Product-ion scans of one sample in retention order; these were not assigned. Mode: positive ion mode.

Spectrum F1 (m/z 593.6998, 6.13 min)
133.0854 : 100, 593.7001 : 96, 89.0591 : 93, 177.1137 : 48, 588.0281 : 36, 144.0749 : 35, 85.0999 : 33, 588.3594 : 32, 188.1036 : 30, 210.1211 : 30, 586.3757 : 29, 291.2329 : 28, 311.2029 : 27, 127.1459 : 27, 283.1750 : 26, 407.2043 : 25, 592.0446 : 22, 248.1280 : 21, 347.2080 : 21, 451.2261 : 19, 377.2434 : 18, 247.2013 : 18

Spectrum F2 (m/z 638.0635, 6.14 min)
638.0559 : 100, 177.1094 : 95, 133.0830 : 74, 636.0747 : 58, 89.0588 : 52, 247.2027 : 40, 635.3443 : 38, 407.2072 : 34, 188.1004 : 34, 298.1661 : 26, 291.2324 : 25, 199.0419 : 24, 451.2329 : 23, 221.1348 : 22, 495.2477 : 22, 85.0991 : 22, 587.3319 : 22, 87.0426 : 21, 175.0963 : 20, 199.1349 : 19, 210.1173 : 19, 616.0647 : 18

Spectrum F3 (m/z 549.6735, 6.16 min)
133.0847 : 100, 89.0584 : 86, 177.1092 : 63, 85.0991 : 59, 451.2292 : 37, 291.2357 : 36, 544.0002 : 30, 221.1350 : 28, 311.2010 : 27, 165.0885 : 26, 542.3495 : 22, 121.0622 : 20, 131.0693 : 20, 124.0820 : 20, 493.2796 : 19, 127.1451 : 19, 102.0670 : 18, 247.2000 : 18, 199.1270 : 17, 495.2520 : 16, 542.6812 : 16, 155.1019 : 16

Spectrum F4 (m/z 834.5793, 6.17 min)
227.1993 : 100, 834.5781 : 61, 228.2031 : 12, 133.0851 : 11, 832.5453 : 7, 177.1126 : 6, 89.0582 : 6, 833.0515 : 5, 243.1540 : 4, 817.5599 : 4, 178.1155 : 2, 229.2071 : 2, 802.5381 : 2, 131.0676 : 2, 818.5787 : 2, 271.2219 : 2, 87.0435 : 2, 728.4433 : 2, 247.2047 : 2, 121.0671 : 1, 291.2348 : 1, 166.0878 : 1

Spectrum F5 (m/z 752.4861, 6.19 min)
752.4860 : 100, 749.4499 : 18, 749.9521 : 12, 750.4573 : 7, 133.0842 : 4, 227.1993 : 2, 89.0582 : 2, 177.1123 : 2, 750.9554 : 2, 551.3025 : 2, 228.2025 : 2, 199.1250 : 1, 87.0427 : 1

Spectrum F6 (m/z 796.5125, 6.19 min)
796.5127 : 100, 793.4775 : 14, 793.9832 : 8, 794.4767 : 5, 228.1993 : 4, 792.5541 : 4, 227.1994 : 2, 595.3331 : 2, 794.9812 : 2, 793.5618 : 1

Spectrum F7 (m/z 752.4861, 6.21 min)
752.4862 : 100, 749.9521 : 10, 749.4500 : 9, 551.3069 : 4, 227.1997 : 3, 750.4523 : 3, 750.9533 : 2, 228.2030 : 1

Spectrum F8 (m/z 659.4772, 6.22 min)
227.1994 : 100, 228.2027 : 16, 659.4778 : 13, 641.4476 : 9, 133.0851 : 6, 89.0585 : 6, 642.4511 : 3, 177.1099 : 3, 463.2524 : 2, 229.2053 : 1, 87.0426 : 1

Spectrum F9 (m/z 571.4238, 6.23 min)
227.1992 : 100, 553.3943 : 21, 228.2020 : 16, 571.4247 : 14, 554.3979 : 6, 133.0842 : 4, 89.0585 : 4, 177.1103 : 3, 555.3978 : 1, 229.2036 : 1, 375.1996 : 1

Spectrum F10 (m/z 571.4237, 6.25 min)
227.1992 : 100, 228.2025 : 15, 553.3945 : 14, 571.4253 : 10, 554.3992 : 5, 133.0841 : 5, 89.0591 : 3, 177.1114 : 3, 229.2029 : 2, 555.3997 : 1

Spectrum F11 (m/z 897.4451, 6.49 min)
897.4530 : 100, 895.4667 : 65, 597.3384 : 26, 837.4349 : 22, 657.3423 : 18, 838.4139 : 18, 537.3135 : 13, 777.4221 : 12, 279.2041 : 11, 211.1485 : 9, 419.3341 : 9, 419.2916 : 9, 893.5919 : 9, 601.3946 : 9, 595.3633 : 8, 893.4499 : 8, 187.1406 : 8, 657.3831 : 8, 718.3936 : 7, 474.9874 : 7, 785.1301 : 7, 119.0841 : 6

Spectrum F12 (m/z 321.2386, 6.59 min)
321.2353 : 100, 189.1614 : 11, 319.2483 : 6, 133.0834 : 6, 319.2112 : 6, 271.2408 : 5, 258.9285 : 5, 319.2906 : 4

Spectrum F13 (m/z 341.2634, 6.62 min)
341.2631 : 100, 283.2758 : 7, 289.9487 : 7, 163.0707 : 7, 103.0961 : 6, 239.1767 : 6, 281.2889 : 6, 297.0403 : 6, 223.1516 : 5, 339.2592 : 5, 261.2064 : 5

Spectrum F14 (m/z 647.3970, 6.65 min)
647.3960 : 100, 216.1807 : 17, 133.0836 : 15, 466.3424 : 14, 645.4194 : 13, 645.3729 : 9, 135.1201 : 9, 189.1654 : 9, 473.8358 : 9, 579.3599 : 9, 471.2586 : 8, 333.1884 : 7, 169.1002 : 7, 619.8242 : 7, 83.0875 : 7, 102.0650 : 7, 228.2091 : 7, 321.2366 : 7, 355.2236 : 7, 449.2814 : 7, 121.1001 : 6, 221.1355 : 6

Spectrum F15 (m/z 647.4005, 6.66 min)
647.3999 : 100, 525.3455 : 17, 133.0964 : 15, 201.1625 : 13, 644.0157 : 12, 83.0854 : 11, 352.2355 : 10, 644.3393 : 10, 325.2832 : 10, 81.0706 : 9, 216.1665 : 9, 457.2291 : 9, 131.0872 : 9, 405.2979 : 9, 307.2785 : 8, 149.0157 : 8, 526.3345 : 8, 582.3293 : 8, 285.2490 : 8, 311.2261 : 7, 389.2650 : 7, 242.2808 : 7

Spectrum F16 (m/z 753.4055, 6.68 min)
753.4012 : 100, 751.5192 : 45, 693.3787 : 32, 691.4061 : 28, 749.4691 : 26, 750.4726 : 21, 633.3616 : 20, 751.4487 : 20, 695.4005 : 15, 453.2969 : 13, 694.3729 : 12, 513.3080 : 11, 573.3315 : 9, 123.1150 : 8, 640.8930 : 8, 161.1317 : 8, 454.3006 : 8, 317.1839 : 7, 634.3746 : 7, 207.1214 : 7, 473.5443 : 6, 639.1933 : 6

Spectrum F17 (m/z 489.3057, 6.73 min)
487.3597 : 100, 255.2308 : 27, 489.3030 : 26, 133.0860 : 6, 293.2495 : 5, 353.2594 : 5, 95.0846 : 4, 227.1986 : 4, 175.1002 : 3, 318.1548 : 3, 325.2818 : 3, 90.9793 : 3, 256.2349 : 3, 232.1270 : 3, 87.0460 : 2, 307.1180 : 2, 375.2664 : 2, 111.1049 : 2, 432.3032 : 2, 152.1409 : 2, 233.2202 : 2, 413.2875 : 2

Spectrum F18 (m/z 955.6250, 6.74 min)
955.6188 : 100, 255.2322 : 17, 283.2478 : 15, 131.0844 : 13, 256.2361 : 10, 952.5610 : 10, 953.4761 : 9, 133.0952 : 9, 119.0855 : 8, 145.1017 : 8, 655.3816 : 8, 951.6599 : 8, 290.0120 : 7, 285.8504 : 7, 911.9714 : 7, 791.1111 : 6, 952.6777 : 6, 801.0818 : 6, 166.0828 : 5, 199.1642 : 5, 205.1210 : 5, 895.5850 : 5

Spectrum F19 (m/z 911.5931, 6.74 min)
911.5952 : 100, 909.4470 : 15, 907.6463 : 11, 255.2310 : 11, 908.6220 : 7, 256.2332 : 7, 908.5006 : 4, 890.6157 : 4, 907.5690 : 3, 683.3907 : 3, 849.4341 : 3, 796.4554 : 3, 735.4382 : 2, 132.0797 : 2, 909.6130 : 2, 808.1460 : 2, 549.3057 : 2, 642.0388 : 2, 243.1821 : 2, 866.0085 : 2, 605.2059 : 2, 907.4144 : 2

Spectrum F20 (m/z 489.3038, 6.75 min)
487.3600 : 100, 489.3046 : 29, 255.2286 : 25, 256.2384 : 6, 293.2459 : 5, 227.1976 : 4, 478.8206 : 4, 135.1202 : 4, 421.2430 : 3, 413.2865 : 3, 109.1011 : 3, 337.2206 : 3, 433.2905 : 3, 353.2731 : 3, 291.2694 : 3, 192.9487 : 3, 95.0773 : 2, 233.2343 : 2, 486.2689 : 2, 89.0547 : 2, 133.0676 : 2, 163.1410 : 2

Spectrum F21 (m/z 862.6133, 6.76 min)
255.2306 : 100, 862.6064 : 30, 256.2358 : 17, 89.0585 : 10, 133.0804 : 6, 639.3531 : 4, 845.5838 : 4, 237.0378 : 4, 860.1488 : 3, 613.3430 : 3, 177.1078 : 3, 271.1507 : 2, 387.3073 : 2, 89.8713 : 2, 223.1394 : 2, 576.3179 : 2, 90.0669 : 2, 438.2820 : 2, 507.2852 : 2, 795.0205 : 2, 131.0719 : 2, 642.7302 : 2

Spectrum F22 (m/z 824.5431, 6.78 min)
824.5445 : 100, 256.2333 : 4, 820.5721 : 3, 595.3330 : 2, 821.5822 : 2, 255.2324 : 2, 821.5107 : 1, 257.2317 : 1

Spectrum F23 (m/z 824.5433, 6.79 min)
824.5430 : 100, 595.3310 : 3, 820.5870 : 3, 255.2276 : 2, 256.2291 : 2, 822.8212 : 1, 822.1705 : 1

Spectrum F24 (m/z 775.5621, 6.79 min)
255.2312 : 100, 256.2330 : 18, 775.5594 : 16, 89.0606 : 7, 133.0853 : 6, 551.3063 : 3, 757.5423 : 3, 177.1075 : 2, 257.2424 : 2, 299.2611 : 2, 552.3066 : 2, 300.2641 : 2, 211.2042 : 2, 387.3113 : 1, 134.0891 : 1, 357.2637 : 1, 87.0434 : 1, 175.0917 : 1, 377.4259 : 1, 117.0894 : 1, 131.0678 : 1, 123.1198 : 1

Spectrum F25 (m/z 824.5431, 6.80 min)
824.5424 : 100, 255.2288 : 3, 595.3226 : 2, 820.6013 : 1, 133.0867 : 1

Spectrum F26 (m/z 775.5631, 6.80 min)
255.2305 : 100, 775.5594 : 16, 256.2341 : 11, 133.0835 : 8, 89.0586 : 7, 757.5308 : 6, 551.3047 : 5, 758.5397 : 3, 257.2385 : 2, 299.2547 : 2, 177.1063 : 2, 387.3105 : 2, 552.3170 : 1, 759.5501 : 1

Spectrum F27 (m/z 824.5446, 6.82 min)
824.5437 : 100, 256.2328 : 4, 820.5959 : 3, 821.5121 : 2, 255.2268 : 2, 595.3292 : 2, 822.3274 : 2, 691.4623 : 1

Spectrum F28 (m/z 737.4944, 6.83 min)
735.4875 : 100, 737.4949 : 11, 507.2734 : 1

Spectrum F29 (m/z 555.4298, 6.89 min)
255.2305 : 100, 537.4007 : 16, 256.2339 : 16, 555.4301 : 5, 133.0849 : 3, 257.2346 : 3, 177.1132 : 3, 538.4000 : 3, 89.0585 : 2, 539.4050 : 1, 331.1768 : 1, 553.3411 : 1

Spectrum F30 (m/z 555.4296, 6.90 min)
255.2306 : 100, 256.2336 : 18, 537.4015 : 14, 555.4269 : 5, 133.0859 : 5, 538.4023 : 5, 257.2373 : 2, 553.3342 : 2, 89.0592 : 2, 539.4086 : 1

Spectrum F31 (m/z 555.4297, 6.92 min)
255.2305 : 100, 537.4003 : 16, 256.2339 : 15, 555.4276 : 5, 538.3975 : 5, 257.2364 : 2, 133.0833 : 2, 89.0591 : 2, 177.1107 : 1, 387.3084 : 1

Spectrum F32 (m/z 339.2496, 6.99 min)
339.2451 : 100, 307.6992 : 10, 271.1234 : 9, 269.9257 : 9, 185.8739 : 7, 118.0718 : 7, 137.1297 : 7, 268.2977 : 5, 337.2348 : 5

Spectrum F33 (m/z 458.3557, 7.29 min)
458.3544 : 100, 89.0601 : 25, 162.0200 : 20, 272.1206 : 11, 128.0540 : 11, 165.0921 : 11, 135.1128 : 11, 161.0892 : 11, 397.2462 : 11, 413.3218 : 11, 280.1103 : 10, 166.0920 : 10, 154.1551 : 9, 173.0632 : 9, 173.1293 : 9, 307.2628 : 8, 231.1409 : 7, 441.3417 : 7, 456.3353 : 6

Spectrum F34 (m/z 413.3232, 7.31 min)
413.3212 : 100, 123.1141 : 12, 411.3571 : 9, 97.0975 : 7, 411.3994 : 7, 133.0847 : 6, 145.0931 : 6, 189.1594 : 6, 207.1697 : 6, 355.2688 : 6, 243.2099 : 6, 253.2550 : 6, 255.1581 : 6, 396.3819 : 6, 411.2812 : 6, 130.0852 : 5, 218.1897 : 5, 109.0946 : 4

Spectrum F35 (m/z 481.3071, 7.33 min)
481.3065 : 100, 283.2633 : 47, 133.0858 : 19, 479.3331 : 13, 177.1110 : 13, 284.2654 : 12, 89.0570 : 11, 221.1347 : 6, 270.2502 : 5, 241.1382 : 4, 166.0879 : 3, 82.9801 : 3, 193.0221 : 3, 240.2338 : 3, 371.2206 : 3, 117.0842 : 3, 479.2907 : 3, 254.1357 : 3, 122.1022 : 3, 295.2377 : 2, 449.9701 : 2, 225.0886 : 2

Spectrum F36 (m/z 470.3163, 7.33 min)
283.2639 : 100, 470.3129 : 76, 89.0615 : 65, 161.1145 : 47, 133.0893 : 45, 188.0466 : 43, 389.7997 : 30, 453.3386 : 30, 284.8159 : 29, 357.2774 : 29, 309.8813 : 28, 117.0699 : 27, 467.2030 : 27, 307.7195 : 26, 467.1759 : 26, 284.2616 : 25, 467.4255 : 25, 96.0882 : 24, 162.9055 : 22, 163.1452 : 22, 268.1432 : 22, 237.2199 : 21

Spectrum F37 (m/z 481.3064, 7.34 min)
481.3060 : 100, 283.2614 : 51, 89.0590 : 10, 284.2619 : 8, 133.0852 : 7, 221.1415 : 4, 137.1299 : 4, 239.2380 : 4, 266.1626 : 4, 150.9357 : 4, 249.7226 : 3, 223.0581 : 3, 423.3477 : 3, 109.0989 : 3, 144.0767 : 3, 205.1927 : 3, 222.1494 : 3, 401.2657 : 3, 155.1018 : 3, 195.1624 : 3, 175.0924 : 2, 353.0709 : 2

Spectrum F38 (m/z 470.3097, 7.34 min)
283.2600 : 100, 470.3146 : 81, 217.1542 : 41, 284.2628 : 33, 468.3436 : 33, 85.1033 : 31, 408.2912 : 29, 86.1003 : 27, 95.0824 : 26, 276.9267 : 26, 347.2563 : 25, 139.1448 : 23, 337.1685 : 23, 432.3484 : 21, 447.2360 : 21, 465.2145 : 20, 183.1574 : 19, 425.3283 : 19, 445.8103 : 19, 467.3679 : 19, 313.6747 : 19, 133.0860 : 18

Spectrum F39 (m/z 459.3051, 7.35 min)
457.3521 : 100, 283.2596 : 78, 459.2996 : 46, 89.0598 : 25, 373.3929 : 13, 221.1319 : 13, 131.0697 : 12, 262.7340 : 12, 314.2771 : 11, 299.1504 : 10, 210.1864 : 9, 168.1019 : 9, 283.2288 : 9, 85.0983 : 8, 420.7711 : 8, 225.0490 : 8, 249.9026 : 8, 183.1697 : 8, 284.2644 : 8, 310.3084 : 8, 456.7932 : 8, 143.0825 : 7

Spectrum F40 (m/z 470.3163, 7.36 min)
283.2606 : 100, 284.2615 : 30, 470.3147 : 28, 89.0573 : 20, 177.1722 : 12, 227.1953 : 11, 85.1045 : 11, 458.8234 : 11, 133.0828 : 10, 467.2948 : 10, 277.2603 : 10, 167.0865 : 9, 369.1342 : 9, 432.3549 : 9, 169.1190 : 9, 225.1558 : 9, 233.1488 : 9, 221.1546 : 8, 301.1777 : 8, 335.6699 : 8, 337.2469 : 8, 81.0627 : 8

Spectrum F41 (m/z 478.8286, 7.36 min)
283.2609 : 100, 133.0856 : 26, 177.1133 : 21, 284.2681 : 19, 92.9212 : 18, 255.2252 : 18, 165.1751 : 15, 89.0579 : 13, 210.1708 : 12, 281.1557 : 12, 91.0505 : 8, 196.1401 : 7, 458.3664 : 7, 85.0295 : 7, 239.2356 : 7, 461.2874 : 7, 232.0860 : 6, 477.2885 : 6

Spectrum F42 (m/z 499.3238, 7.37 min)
499.3273 : 100, 496.3226 : 8, 492.8331 : 8, 91.0520 : 7, 496.8350 : 6, 497.3956 : 6, 283.2595 : 6, 333.1877 : 6, 166.0923 : 5, 492.2971 : 4, 492.3315 : 4, 96.0893 : 4, 259.2356 : 4, 335.2195 : 4, 174.9209 : 4, 435.2190 : 3, 127.1115 : 3, 497.8042 : 3, 202.8932 : 3, 261.2502 : 3, 382.2979 : 3, 407.2933 : 3

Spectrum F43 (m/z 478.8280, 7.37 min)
283.2574 : 100, 255.2314 : 34, 133.0841 : 27, 89.0582 : 23, 284.2612 : 23, 221.1434 : 22, 239.2338 : 20, 478.8286 : 18, 371.2365 : 17, 351.1920 : 15, 281.2576 : 15, 360.1989 : 13, 250.1846 : 12, 420.2494 : 12, 470.8249 : 12, 113.1291 : 11, 129.0506 : 11, 311.0992 : 11, 293.0779 : 10, 282.3316 : 10, 88.8716 : 10, 415.8161 : 10

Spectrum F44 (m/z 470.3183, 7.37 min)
283.2635 : 100, 210.1138 : 71, 470.3143 : 65, 81.0663 : 64, 457.2876 : 57, 325.3637 : 54, 313.1947 : 51, 291.1939 : 48, 411.2972 : 40, 218.8910 : 37, 332.2223 : 37, 333.1899 : 37, 422.3583 : 37, 293.1331 : 35, 219.0977 : 33, 397.2606 : 33, 237.2057 : 32, 425.3411 : 32, 177.1096 : 30, 467.8071 : 25, 468.7578 : 25

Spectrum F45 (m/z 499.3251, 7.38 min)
499.3245 : 100, 109.1003 : 11, 283.2660 : 9, 496.3197 : 9, 89.0584 : 7, 177.1076 : 7, 497.3177 : 6, 497.3513 : 5, 241.1804 : 5, 243.0178 : 4, 127.1104 : 4, 162.9022 : 4, 227.0480 : 4, 165.0970 : 3, 496.8152 : 3, 145.0933 : 3, 239.2346 : 3, 496.3961 : 3, 210.1151 : 3, 273.1576 : 3, 399.8025 : 3, 188.0940 : 3

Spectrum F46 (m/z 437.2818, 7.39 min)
437.2869 : 100, 283.2638 : 59, 98.9850 : 25, 377.2709 : 13, 180.9999 : 13, 178.1592 : 10, 267.1775 : 10, 111.1225 : 9, 149.1248 : 9, 239.2231 : 9, 133.0810 : 9, 195.1266 : 9, 98.9375 : 8, 403.0726 : 7, 284.2620 : 7, 135.1149 : 6, 149.0212 : 6, 435.3180 : 6, 365.1125 : 6, 381.2012 : 5

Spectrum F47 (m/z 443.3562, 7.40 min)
149.0948 : 100, 133.1034 : 12, 83.0882 : 10, 159.1153 : 10, 93.0672 : 8, 274.9269 : 8, 277.2231 : 8, 424.3432 : 8, 123.1192 : 8, 262.2556 : 7, 135.1134 : 7, 192.0978 : 6, 150.0983 : 6, 226.1517 : 6, 261.2557 : 6, 304.9833 : 5, 307.2680 : 5, 127.0925 : 5, 283.2729 : 5, 323.2938 : 5, 400.2482 : 5, 423.1427 : 5

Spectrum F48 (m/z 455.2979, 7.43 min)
455.3005 : 100, 270.2377 : 6, 95.0848 : 5, 435.3002 : 5, 283.2630 : 4, 426.1671 : 4, 212.2327 : 4, 81.0697 : 4, 116.1037 : 4, 452.3661 : 4, 189.0963 : 4, 415.2219 : 4, 391.2369 : 4, 251.1923 : 3, 191.0897 : 3, 267.1628 : 3, 366.8063 : 3, 333.2871 : 3, 419.2560 : 3, 256.2245 : 3

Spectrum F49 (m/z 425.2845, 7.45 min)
425.2875 : 100, 165.0954 : 12, 171.1347 : 9, 97.1001 : 7, 307.7620 : 5, 120.0810 : 5, 151.0736 : 5, 387.2315 : 5, 410.3076 : 5, 187.0562 : 4, 345.2758 : 3, 146.9886 : 3

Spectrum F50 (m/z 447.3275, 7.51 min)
283.2619 : 100, 445.2400 : 16, 284.2630 : 13, 149.0945 : 7, 163.0915 : 7, 165.0929 : 6, 255.2336 : 6, 285.2734 : 5, 401.3127 : 5, 445.3474 : 5, 239.1425 : 5, 98.9820 : 5, 277.7061 : 5, 103.0381 : 4, 91.0826 : 4, 133.0862 : 4, 429.3654 : 4, 444.3045 : 4, 283.8396 : 3, 387.1126 : 3, 87.0430 : 3, 269.1865 : 3

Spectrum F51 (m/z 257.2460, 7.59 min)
257.2435 : 100, 89.0578 : 16, 85.0997 : 11, 83.0843 : 11, 103.0788 : 9, 95.0838 : 8, 113.1253 : 8, 75.0425 : 8, 83.0445 : 8, 84.0881 : 7, 126.1321 : 7, 81.0695 : 7, 167.1404 : 7, 163.1448 : 6, 125.0958 : 6, 124.9407 : 6, 238.1570 : 6, 101.0594 : 5, 107.0816 : 5, 191.1684 : 5, 220.1945 : 5, 201.1871 : 5

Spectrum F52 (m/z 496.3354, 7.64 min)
283.2691 : 100, 494.5693 : 60, 89.0558 : 56, 477.3800 : 46, 284.2722 : 44, 117.0893 : 41, 99.0803 : 37, 450.1954 : 32, 201.9531 : 29, 329.1321 : 26, 115.0704 : 26, 276.1145 : 25, 437.2084 : 25, 265.2252 : 24, 95.0850 : 23, 431.0912 : 22, 157.1211 : 21, 132.0979 : 21, 494.5206 : 21, 98.9834 : 19, 133.0992 : 19, 210.1138 : 19

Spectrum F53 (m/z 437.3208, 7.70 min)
437.3215 : 100, 98.9844 : 12, 121.0624 : 3, 177.1582 : 3, 235.2374 : 3, 248.0908 : 2, 113.1334 : 2, 377.2227 : 2, 263.2415 : 2, 184.1661 : 2, 261.1253 : 2, 378.2501 : 2, 379.1917 : 2

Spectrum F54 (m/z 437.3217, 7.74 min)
437.3214 : 100, 98.9823 : 34, 350.1925 : 5, 284.2755 : 3, 388.8300 : 3, 435.2321 : 3, 379.2753 : 3, 127.0751 : 3, 190.8942 : 2, 98.9557 : 2, 319.1873 : 2, 267.1766 : 2, 336.2697 : 2

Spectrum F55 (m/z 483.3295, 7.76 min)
481.3490 : 100, 268.0342 : 8, 196.0879 : 8, 367.1867 : 7, 481.2866 : 6, 230.1918 : 6, 480.5617 : 6, 481.2443 : 6, 321.3008 : 6, 351.1972 : 5, 481.5485 : 5, 437.2303 : 5, 231.0819 : 5, 467.3264 : 5, 410.9848 : 5, 405.3521 : 4, 262.1055 : 4, 366.2596 : 4, 149.8852 : 4, 313.2606 : 4, 398.0332 : 3

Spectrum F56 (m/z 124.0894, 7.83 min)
79.0522 : 100

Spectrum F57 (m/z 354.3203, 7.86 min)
331.3016 : 100, 354.3186 : 46, 332.3045 : 19, 113.0756 : 19, 107.0506 : 15, 117.0712 : 14, 77.0032 : 12, 310.2679 : 12, 131.0836 : 11, 135.0401 : 10, 295.2831 : 10, 135.0833 : 10, 149.0752 : 9, 213.2003 : 9, 331.2294 : 9, 133.0837 : 8, 235.1263 : 8, 111.0540 : 8, 313.2948 : 8, 100.0590 : 7, 99.0628 : 7, 293.2672 : 7

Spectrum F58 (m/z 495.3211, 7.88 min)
311.2931 : 100, 495.3211 : 69, 312.2954 : 31, 89.0591 : 26, 133.0838 : 18, 175.0903 : 12, 177.1106 : 9, 267.1661 : 9, 98.8895 : 9, 492.8494 : 9, 214.1497 : 8, 137.0929 : 8, 98.9839 : 8, 111.1129 : 7, 258.1277 : 7, 435.4218 : 7, 99.1189 : 7, 165.1668 : 6, 370.7273 : 6, 437.2324 : 6, 484.3439 : 6, 238.9235 : 6

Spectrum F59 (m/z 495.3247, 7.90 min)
495.3208 : 100, 311.2939 : 59, 89.0582 : 21, 133.0845 : 19, 312.2947 : 10, 98.9810 : 10, 177.1123 : 8, 283.1789 : 6, 210.1149 : 5, 475.1528 : 4, 97.0989 : 4, 171.1318 : 4, 458.0329 : 4, 433.3415 : 4, 208.9119 : 4, 484.3485 : 4, 221.1280 : 3, 232.1262 : 3, 239.2108 : 3, 254.1339 : 3, 87.0432 : 3, 81.0659 : 3

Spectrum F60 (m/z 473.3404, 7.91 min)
311.2894 : 100, 312.2947 : 36, 471.3259 : 24, 89.0567 : 24, 133.0815 : 23, 98.9801 : 12, 401.4452 : 11, 108.0846 : 10, 109.0999 : 10, 353.2177 : 10, 222.1036 : 10, 265.1498 : 9, 403.4289 : 9, 173.1548 : 9, 123.1190 : 9, 192.1128 : 9, 221.1392 : 8, 283.1331 : 8, 249.2586 : 8, 291.2972 : 8, 199.0995 : 7, 233.9954 : 7

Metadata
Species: Homo sapiens
Mass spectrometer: maXis
Study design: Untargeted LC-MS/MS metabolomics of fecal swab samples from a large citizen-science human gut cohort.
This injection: material: feces; extract: 90% ethanol, resuspended in 50% methanol; clinical group: healthy
Study: AmericanGut3K dataset
